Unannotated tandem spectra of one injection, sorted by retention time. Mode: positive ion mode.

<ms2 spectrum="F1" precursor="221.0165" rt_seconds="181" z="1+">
<peak_mz>72.937 90.948 113.964 131.974 137.964 141.959 153.959 155.975 156.983 159.969 176.981 177.956 182.986 199.996 200.972</peak_mz>
<y>0.14 0.06 0.93 0.35 0.04 0.91 0.03 0.23 0.06 1.00 0.10 0.13 0.07 0.12 0.21</y>
</ms2>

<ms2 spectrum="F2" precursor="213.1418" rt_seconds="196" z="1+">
<peak_mz>86.060 90.949 126.956 131.932 132.956 133.929 148.977 149.943 149.961 150.967 150.977 151.940 152.966 156.115 164.986 167.974 172.979 174.979 190.991 192.021 192.988 193.003</peak_mz>
<y>0.49 0.13 0.06 0.11 0.08 0.12 0.28 0.26 0.34 0.15 0.15 0.40 0.05 0.10 0.19 0.16 0.26 0.13 0.13 0.06 0.19 1.00</y>
</ms2>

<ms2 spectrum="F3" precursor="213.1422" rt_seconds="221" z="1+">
<peak_mz>84.961 88.076 90.948 113.965 127.969 129.049 130.960 131.930 132.957 145.043 148.970 148.980 149.941 149.963 150.966 162.995 164.985 167.971 172.979 190.988 195.134 213.142</peak_mz>
<y>0.11 0.29 0.33 0.11 0.26 0.13 0.15 0.29 0.16 0.18 0.30 0.32 0.97 1.00 0.34 0.10 0.18 0.58 0.56 0.28 0.11 0.71</y>
</ms2>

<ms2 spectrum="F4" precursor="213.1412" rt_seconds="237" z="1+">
<peak_mz>84.960 88.076 90.948 113.965 127.969 129.049 130.958 131.930 145.045 148.970 148.980 149.940 149.963 150.016 150.966 167.974 172.958 172.979 189.972 190.988 195.135 213.142</peak_mz>
<y>0.10 0.23 0.34 0.12 0.26 0.10 0.20 0.23 0.17 0.29 0.26 0.75 1.00 0.11 0.27 0.51 0.11 0.63 0.10 0.28 0.11 0.56</y>
</ms2>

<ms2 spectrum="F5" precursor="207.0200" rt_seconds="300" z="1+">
<peak_mz>84.960 102.970 115.964 117.959 120.981 123.973 125.986 133.975 143.997 162.007</peak_mz>
<y>1.00 0.19 0.14 0.03 0.07 0.07 0.20 0.05 0.42 0.04</y>
</ms2>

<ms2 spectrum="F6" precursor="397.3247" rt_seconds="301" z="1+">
<peak_mz>57.071 69.045 71.086 85.102 89.060 145.044 379.244 379.313 380.316 381.323 397.325</peak_mz>
<y>0.03 0.05 0.05 0.04 0.05 0.03 0.04 1.00 0.35 0.04 0.22</y>
</ms2>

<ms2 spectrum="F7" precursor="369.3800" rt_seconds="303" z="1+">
<peak_mz>57.070 64.973 90.977 95.087 124.087 132.105 147.066 158.104 228.878 285.014 324.326 325.334 369.385</peak_mz>
<y>0.04 0.04 0.06 0.05 0.52 0.05 0.06 0.05 0.04 0.05 1.00 0.24 0.80</y>
</ms2>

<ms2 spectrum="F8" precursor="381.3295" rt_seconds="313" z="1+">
<peak_mz>57.071 75.038 90.977 106.002 129.048 145.043 184.074 224.780 241.165 335.868 363.325 364.326 365.301 381.329</peak_mz>
<y>0.01 0.01 0.02 0.01 0.17 0.24 0.01 0.01 0.01 0.05 0.06 0.02 0.03 1.00</y>
</ms2>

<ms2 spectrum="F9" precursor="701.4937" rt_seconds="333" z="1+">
<peak_mz>90.977 184.074 327.191 327.226 328.230 373.232 374.235</peak_mz>
<y>0.46 0.11 0.03 0.69 0.15 1.00 0.22</y>
</ms2>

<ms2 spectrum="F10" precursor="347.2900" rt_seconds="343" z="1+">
<peak_mz>71.086 90.977 112.902 126.970 158.966 290.984 302.248 310.028 347.291</peak_mz>
<y>0.04 0.04 0.03 0.03 0.05 0.04 0.15 0.04 1.00</y>
</ms2>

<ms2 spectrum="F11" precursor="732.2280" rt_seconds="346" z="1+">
<peak_mz>73.047 87.045 91.058 184.075 237.079 238.083 299.060 355.076 356.074 359.034 429.092</peak_mz>
<y>0.06 0.03 0.13 0.03 1.00 0.16 0.16 0.13 0.05 0.08 0.04</y>
</ms2>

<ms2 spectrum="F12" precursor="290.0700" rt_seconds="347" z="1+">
<peak_mz>71.086 81.071 85.065 95.086 121.968 123.966 125.998 127.996 152.992 163.019 164.880 166.971 187.022 250.180 265.047 267.058 268.064 269.056 274.936</peak_mz>
<y>0.03 0.03 0.05 0.03 0.13 0.04 0.11 0.04 0.03 0.06 0.04 0.11 0.03 0.06 0.22 1.00 0.12 0.33 0.03</y>
</ms2>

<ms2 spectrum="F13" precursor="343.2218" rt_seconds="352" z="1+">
<peak_mz>80.948 89.060 90.976 91.105 107.967 133.086 163.077 177.113 220.742 252.745 299.200 327.206 343.221</peak_mz>
<y>0.11 0.49 0.23 0.03 0.65 0.27 0.06 0.08 0.04 0.04 0.17 0.14 1.00</y>
</ms2>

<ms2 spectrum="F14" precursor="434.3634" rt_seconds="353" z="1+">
<peak_mz>89.060 90.977 158.966 184.891 311.296 388.361 393.297 394.301</peak_mz>
<y>0.07 0.24 0.17 0.04 0.03 0.04 1.00 0.32</y>
</ms2>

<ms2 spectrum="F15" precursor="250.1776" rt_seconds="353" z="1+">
<peak_mz>59.050 72.098 73.029 134.992 181.951 187.228 250.178</peak_mz>
<y>0.14 0.05 0.13 0.07 0.07 0.06 1.00</y>
</ms2>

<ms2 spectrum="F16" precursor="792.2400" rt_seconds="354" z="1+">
<peak_mz>73.047 89.060 91.057 179.000 223.066 225.046 237.079 238.084 243.126 285.012 299.066 300.064 355.076 359.033 407.399</peak_mz>
<y>0.05 0.06 0.24 0.03 0.16 0.04 1.00 0.16 0.04 0.05 0.19 0.04 0.21 0.07 0.04</y>
</ms2>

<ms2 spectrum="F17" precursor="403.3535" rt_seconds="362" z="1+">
<peak_mz>64.978 90.977 129.019 132.988 158.964 226.952 403.354</peak_mz>
<y>0.09 1.00 0.04 0.04 0.95 0.17 0.23</y>
</ms2>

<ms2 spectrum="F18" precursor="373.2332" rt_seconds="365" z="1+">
<peak_mz>80.948 90.977 107.968 294.315 327.226 328.235</peak_mz>
<y>0.06 1.00 0.04 0.04 0.86 0.18</y>
</ms2>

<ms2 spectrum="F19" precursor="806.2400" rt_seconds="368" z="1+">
<peak_mz>91.058 225.046 237.057 237.079 238.080 299.060 300.066 355.076</peak_mz>
<y>0.08 0.03 0.05 1.00 0.17 0.17 0.03 0.10</y>
</ms2>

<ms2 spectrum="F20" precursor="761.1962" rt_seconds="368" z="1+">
<peak_mz>73.047 90.977 91.057 149.045 184.073 223.066 225.046 255.063 285.013 286.011 287.012 299.061 300.067 355.069 356.076 357.073 359.033 360.032 371.105 372.105 430.097 447.352</peak_mz>
<y>0.33 0.07 1.00 0.07 0.59 0.31 0.32 0.08 0.39 0.23 0.07 0.58 0.27 0.74 0.31 0.27 0.29 0.12 0.11 0.07 0.07 0.10</y>
</ms2>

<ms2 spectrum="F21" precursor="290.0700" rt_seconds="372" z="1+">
<peak_mz>71.008 71.086 80.948 83.087 85.102 89.060 101.043 121.967 125.999 150.993 163.018 166.971 215.130 222.003 265.046 266.046 267.059 268.040 268.066 269.056 273.221</peak_mz>
<y>0.04 0.03 0.04 0.03 0.04 0.07 0.03 0.04 0.07 0.04 0.10 0.06 0.04 0.05 0.14 0.04 1.00 0.04 0.17 0.38 0.04</y>
</ms2>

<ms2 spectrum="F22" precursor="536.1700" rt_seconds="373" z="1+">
<peak_mz>73.047 91.057 149.045 167.055 168.055 221.084 223.063 225.042 239.094 281.050 283.027 299.060 300.061 301.058 344.975 345.976 359.028 415.036 416.037</peak_mz>
<y>0.13 0.24 0.20 0.49 0.05 0.03 0.06 0.05 0.11 0.11 0.04 1.00 0.28 0.12 0.11 0.04 0.08 0.08 0.04</y>
</ms2>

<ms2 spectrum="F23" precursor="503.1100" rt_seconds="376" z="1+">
<peak_mz>73.047 91.057 149.045 167.055 168.055 221.084 239.094 240.096 281.050 283.027 299.060 300.061 301.058 344.976 345.977 359.028 360.028 415.036 416.036 447.347</peak_mz>
<y>0.16 0.45 0.26 0.84 0.09 0.05 0.16 0.04 0.10 0.07 1.00 0.29 0.10 0.18 0.06 0.09 0.04 0.12 0.06 0.05</y>
</ms2>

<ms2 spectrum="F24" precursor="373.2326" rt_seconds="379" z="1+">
<peak_mz>62.982 89.060 90.977 138.924 158.965 170.966 224.796 327.226 328.229</peak_mz>
<y>0.05 0.03 1.00 0.03 0.06 0.05 0.03 0.98 0.27</y>
</ms2>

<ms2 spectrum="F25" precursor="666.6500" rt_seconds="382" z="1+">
<peak_mz>90.977 158.964 171.016 226.955 283.262 311.293 312.297 666.640</peak_mz>
<y>0.25 0.26 0.04 0.14 0.21 1.00 0.21 0.06</y>
</ms2>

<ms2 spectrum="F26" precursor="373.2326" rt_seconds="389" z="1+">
<peak_mz>62.982 83.086 89.060 90.977 112.843 158.966 170.966 238.953 267.952 327.226 328.230 365.838 373.235</peak_mz>
<y>0.06 0.04 0.03 0.89 0.03 0.04 0.06 0.04 0.03 1.00 0.28 0.03 0.24</y>
</ms2>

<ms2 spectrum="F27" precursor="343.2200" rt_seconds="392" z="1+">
<peak_mz>54.986 89.061 90.977 107.967 133.088 163.077 299.198 327.202 343.221</peak_mz>
<y>0.05 0.61 0.40 0.57 0.32 0.08 0.08 0.19 1.00</y>
</ms2>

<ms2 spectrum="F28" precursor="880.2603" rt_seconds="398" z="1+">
<peak_mz>73.047 91.058 159.178 225.046 237.079 238.081 285.012 299.066 300.066 355.075 356.075 415.365 429.096 699.640 700.366</peak_mz>
<y>0.03 0.12 0.03 0.03 1.00 0.21 0.06 0.14 0.03 0.16 0.06 0.03 0.04 0.04 0.03</y>
</ms2>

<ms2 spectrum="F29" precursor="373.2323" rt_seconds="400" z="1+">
<peak_mz>62.982 90.977 92.080 97.101 170.966 327.227 328.234</peak_mz>
<y>0.06 0.97 0.03 0.04 0.05 1.00 0.19</y>
</ms2>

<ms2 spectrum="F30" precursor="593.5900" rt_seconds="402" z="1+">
<peak_mz>59.061 90.978 184.981 255.057 309.325 310.315 311.312 323.050 327.232 327.336 328.344</peak_mz>
<y>0.03 0.04 0.03 0.16 0.25 1.00 0.24 0.09 0.03 0.19 0.03</y>
</ms2>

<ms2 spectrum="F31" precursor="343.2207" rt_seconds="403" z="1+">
<peak_mz>89.061 90.977 92.005 107.968 133.077 133.087 163.817 299.199 327.207 343.221</peak_mz>
<y>0.44 0.34 0.06 0.40 0.06 0.32 0.07 0.14 0.10 1.00</y>
</ms2>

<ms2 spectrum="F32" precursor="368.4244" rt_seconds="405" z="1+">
<peak_mz>60.081 90.976 94.950 107.967 158.966 233.078 255.061 324.326 325.332 327.197 327.230 329.208 368.424</peak_mz>
<y>0.04 0.41 0.02 0.05 0.13 0.05 0.09 0.42 0.05 0.04 0.07 0.03 1.00</y>
</ms2>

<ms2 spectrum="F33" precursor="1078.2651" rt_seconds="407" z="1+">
<peak_mz>73.047 91.057 93.054 167.055 285.008 286.015 287.007 299.060 300.066 301.064 355.071 356.071 357.067 358.069 359.032 359.072 360.034 361.026 362.033 372.109 373.106 432.094</peak_mz>
<y>0.27 1.00 0.18 0.21 0.17 0.14 0.23 0.23 0.22 0.23 0.21 0.26 0.42 0.18 0.13 0.15 0.16 0.29 0.15 0.11 0.13 0.10</y>
</ms2>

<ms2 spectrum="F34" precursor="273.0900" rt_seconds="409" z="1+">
<peak_mz>62.982 90.977 107.968 118.973 150.102 200.902 201.166 223.828 233.079 256.267 273.094</peak_mz>
<y>0.01 0.01 0.01 0.04 0.08 0.01 0.01 0.01 0.03 0.01 1.00</y>
</ms2>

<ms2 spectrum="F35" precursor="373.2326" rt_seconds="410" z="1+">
<peak_mz>90.977 170.966 283.267 327.226 328.234 336.932 373.237</peak_mz>
<y>1.00 0.04 0.03 0.97 0.19 0.03 0.16</y>
</ms2>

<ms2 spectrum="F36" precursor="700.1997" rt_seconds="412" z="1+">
<peak_mz>59.050 73.048 90.977 91.057 167.058 225.046 237.057 237.079 238.079 359.034</peak_mz>
<y>0.08 0.04 0.03 0.18 0.07 0.04 0.05 1.00 0.20 0.10</y>
</ms2>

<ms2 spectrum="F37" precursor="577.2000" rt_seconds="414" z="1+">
<peak_mz>54.014 73.029 90.977 140.847 158.966 256.926 321.061 327.226 328.234 340.764 373.232 374.243 441.228</peak_mz>
<y>0.05 0.08 0.79 0.07 0.07 0.06 0.07 0.84 0.09 0.08 1.00 0.28 0.10</y>
</ms2>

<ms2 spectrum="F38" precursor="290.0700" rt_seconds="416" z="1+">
<peak_mz>57.070 71.086 83.086 89.060 125.999 151.124 163.019 166.971 222.003 242.219 265.043 267.059 268.065 269.056 280.130</peak_mz>
<y>0.04 0.05 0.04 0.03 0.07 0.07 0.05 0.06 0.06 0.03 0.25 1.00 0.16 0.40 0.04</y>
</ms2>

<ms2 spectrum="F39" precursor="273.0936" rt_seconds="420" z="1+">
<peak_mz>62.982 65.972 90.977 107.857 108.012 118.973 150.103 165.010 176.811 198.214 205.047 233.078 273.094</peak_mz>
<y>0.01 0.01 0.01 0.01 0.01 0.04 0.09 0.01 0.01 0.01 0.01 0.01 1.00</y>
</ms2>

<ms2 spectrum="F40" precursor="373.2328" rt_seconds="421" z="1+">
<peak_mz>62.982 90.977 104.014 158.965 170.967 238.954 284.267 327.226 328.236 341.166</peak_mz>
<y>0.05 1.00 0.03 0.04 0.03 0.04 0.03 0.95 0.22 0.03</y>
</ms2>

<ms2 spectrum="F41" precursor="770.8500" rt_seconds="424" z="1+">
<peak_mz>56.042 56.066 60.969 90.977 95.086 158.964 188.205 226.951 229.945 294.943 303.364 362.932 455.937 539.858</peak_mz>
<y>0.04 0.03 0.04 0.87 0.05 0.91 0.05 1.00 0.05 0.24 0.05 0.07 0.06 0.05</y>
</ms2>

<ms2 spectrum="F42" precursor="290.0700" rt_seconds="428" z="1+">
<peak_mz>89.061 90.063 90.977 98.115 125.999 139.039 151.124 163.020 165.018 166.971 181.951 240.037 265.047 267.058 268.066 268.732 269.056</peak_mz>
<y>0.04 0.03 0.05 0.03 0.14 0.03 0.04 0.04 0.04 0.05 0.05 0.03 0.21 1.00 0.15 0.04 0.44</y>
</ms2>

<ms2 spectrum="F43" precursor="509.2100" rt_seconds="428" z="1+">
<peak_mz>73.029 90.977 133.087 158.965 215.045 327.225 328.236 337.276 339.987 373.232 374.240 491.936</peak_mz>
<y>0.06 1.00 0.06 0.11 0.04 0.99 0.19 0.05 0.05 0.72 0.11 0.05</y>
</ms2>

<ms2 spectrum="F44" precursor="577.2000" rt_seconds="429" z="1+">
<peak_mz>73.029 90.976 281.838 327.226 328.233 373.232 374.243 408.030 513.319 521.883</peak_mz>
<y>0.09 1.00 0.06 0.94 0.14 0.84 0.28 0.06 0.07 0.08</y>
</ms2>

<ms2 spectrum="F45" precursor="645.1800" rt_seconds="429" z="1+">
<peak_mz>53.020 59.050 90.976 148.139 158.965 174.017 251.060 285.018 327.227 335.085 373.232 374.240</peak_mz>
<y>0.05 0.10 0.60 0.07 0.07 0.08 0.07 0.08 0.65 0.08 1.00 0.11</y>
</ms2>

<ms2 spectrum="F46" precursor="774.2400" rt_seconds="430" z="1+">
<peak_mz>73.048 91.057 223.066 237.057 237.079 238.080 239.078 299.065 355.070 359.035</peak_mz>
<y>0.05 0.11 0.05 0.06 1.00 0.18 0.03 0.07 0.13 0.07</y>
</ms2>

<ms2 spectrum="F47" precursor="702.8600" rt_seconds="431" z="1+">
<peak_mz>57.071 89.060 90.977 158.964 159.969 226.931 226.951 294.943 362.932</peak_mz>
<y>0.03 0.05 0.92 0.90 0.03 0.05 1.00 0.14 0.05</y>
</ms2>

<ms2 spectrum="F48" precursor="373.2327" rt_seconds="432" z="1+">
<peak_mz>62.982 90.977 158.965 170.965 327.193 327.226 328.229 373.235</peak_mz>
<y>0.05 1.00 0.04 0.06 0.06 0.86 0.22 0.20</y>
</ms2>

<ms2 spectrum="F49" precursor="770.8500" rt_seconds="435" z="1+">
<peak_mz>90.977 95.086 158.964 184.076 226.951 294.937 362.931</peak_mz>
<y>0.90 0.04 0.90 0.04 1.00 0.24 0.08</y>
</ms2>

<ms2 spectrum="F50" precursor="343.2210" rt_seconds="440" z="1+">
<peak_mz>80.948 89.060 90.977 107.968 117.002 133.088 163.077 226.100 291.811 299.199 327.204 343.221</peak_mz>
<y>0.07 0.40 0.20 0.19 0.04 0.20 0.07 0.05 0.05 0.10 0.19 1.00</y>
</ms2>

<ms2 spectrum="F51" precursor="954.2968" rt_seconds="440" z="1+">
<peak_mz>91.058 181.073 237.057 237.079 238.080 239.081</peak_mz>
<y>0.06 0.05 0.05 1.00 0.35 0.15</y>
</ms2>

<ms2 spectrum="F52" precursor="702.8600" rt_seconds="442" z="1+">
<peak_mz>90.977 158.964 226.931 226.951 294.943 362.930</peak_mz>
<y>0.94 0.88 0.06 1.00 0.19 0.04</y>
</ms2>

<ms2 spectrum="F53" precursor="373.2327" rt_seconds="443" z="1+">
<peak_mz>89.061 90.977 158.966 170.965 327.191 327.226 328.230</peak_mz>
<y>0.03 1.00 0.03 0.04 0.06 0.81 0.20</y>
</ms2>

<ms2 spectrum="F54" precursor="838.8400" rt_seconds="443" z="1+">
<peak_mz>73.029 81.052 90.977 104.065 114.996 158.964 212.972 226.951 294.941 306.208 441.930 630.921</peak_mz>
<y>0.08 0.04 0.79 0.05 0.04 0.75 0.04 1.00 0.08 0.05 0.04 0.05</y>
</ms2>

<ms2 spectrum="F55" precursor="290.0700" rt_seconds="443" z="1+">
<peak_mz>57.071 71.086 90.977 94.058 125.999 127.996 150.994 163.019 166.971 238.042 265.042 267.059 268.063 269.057</peak_mz>
<y>0.03 0.04 0.04 0.03 0.07 0.04 0.04 0.08 0.05 0.04 0.24 1.00 0.14 0.36</y>
</ms2>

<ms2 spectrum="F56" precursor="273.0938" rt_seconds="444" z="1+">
<peak_mz>52.030 55.075 57.891 62.982 80.949 90.977 95.086 99.875 107.967 118.971 150.103 203.146 232.157 233.079 251.928 273.094</peak_mz>
<y>0.01 0.01 0.01 0.01 0.02 0.01 0.01 0.01 0.01 0.05 0.12 0.01 0.01 0.01 0.01 1.00</y>
</ms2>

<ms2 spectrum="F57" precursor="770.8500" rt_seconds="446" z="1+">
<peak_mz>90.976 158.964 226.931 226.951 227.958 294.938 362.929</peak_mz>
<y>0.73 0.71 0.05 1.00 0.03 0.18 0.05</y>
</ms2>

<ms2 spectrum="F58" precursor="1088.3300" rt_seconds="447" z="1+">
<peak_mz>73.047 91.057 167.058 168.057 223.067 225.045 237.079 238.082 239.099 285.009 286.011 287.011 299.060 300.063 301.065 355.070 356.076 357.070 359.027 360.032 429.095 1005.448</peak_mz>
<y>0.34 1.00 0.26 0.06 0.06 0.08 0.55 0.09 0.06 0.30 0.07 0.05 0.36 0.08 0.05 0.51 0.23 0.16 0.35 0.06 0.17 0.05</y>
</ms2>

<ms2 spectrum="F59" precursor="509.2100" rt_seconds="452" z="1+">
<peak_mz>64.978 71.086 89.060 90.976 158.965 226.954 327.226 328.234 346.300 373.232 374.241 450.401 458.083 462.762 475.453</peak_mz>
<y>0.04 0.04 0.07 1.00 0.13 0.04 0.67 0.07 0.04 0.65 0.17 0.05 0.05 0.04 0.05</y>
</ms2>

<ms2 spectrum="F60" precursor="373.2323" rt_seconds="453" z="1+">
<peak_mz>90.976 158.966 327.226 328.229 373.235</peak_mz>
<y>1.00 0.10 0.76 0.16 0.16</y>
</ms2>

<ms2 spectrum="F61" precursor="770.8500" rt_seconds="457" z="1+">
<peak_mz>90.976 158.964 226.951 227.958 260.747 294.937 362.932 531.265 541.730</peak_mz>
<y>0.85 0.73 1.00 0.04 0.03 0.22 0.11 0.04 0.03</y>
</ms2>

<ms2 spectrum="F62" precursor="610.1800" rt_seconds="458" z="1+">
<peak_mz>73.044 73.048 74.097 90.977 91.057 135.003 167.056 203.067 221.086 239.094 268.979 282.281 285.010 286.012 299.060 299.308 322.958 355.070 356.076 357.072 415.039 584.638</peak_mz>
<y>0.07 0.35 0.54 0.10 1.00 0.63 0.17 0.09 0.08 0.56 0.07 0.12 0.39 0.08 0.49 0.07 0.06 0.73 0.30 0.10 0.07 0.07</y>
</ms2>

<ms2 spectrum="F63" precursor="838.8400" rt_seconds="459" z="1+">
<peak_mz>86.097 90.977 146.983 158.964 184.076 226.931 226.951 294.938 362.933</peak_mz>
<y>0.03 0.83 0.07 0.89 0.12 0.05 1.00 0.21 0.13</y>
</ms2>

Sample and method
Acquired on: Q Exactive
Preparation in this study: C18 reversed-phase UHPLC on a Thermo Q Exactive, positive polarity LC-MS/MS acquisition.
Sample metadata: run type: pooled QC; method: C18 RP-UHPLC, positive mode, Q Exactive
Title: ONR HumanStudy
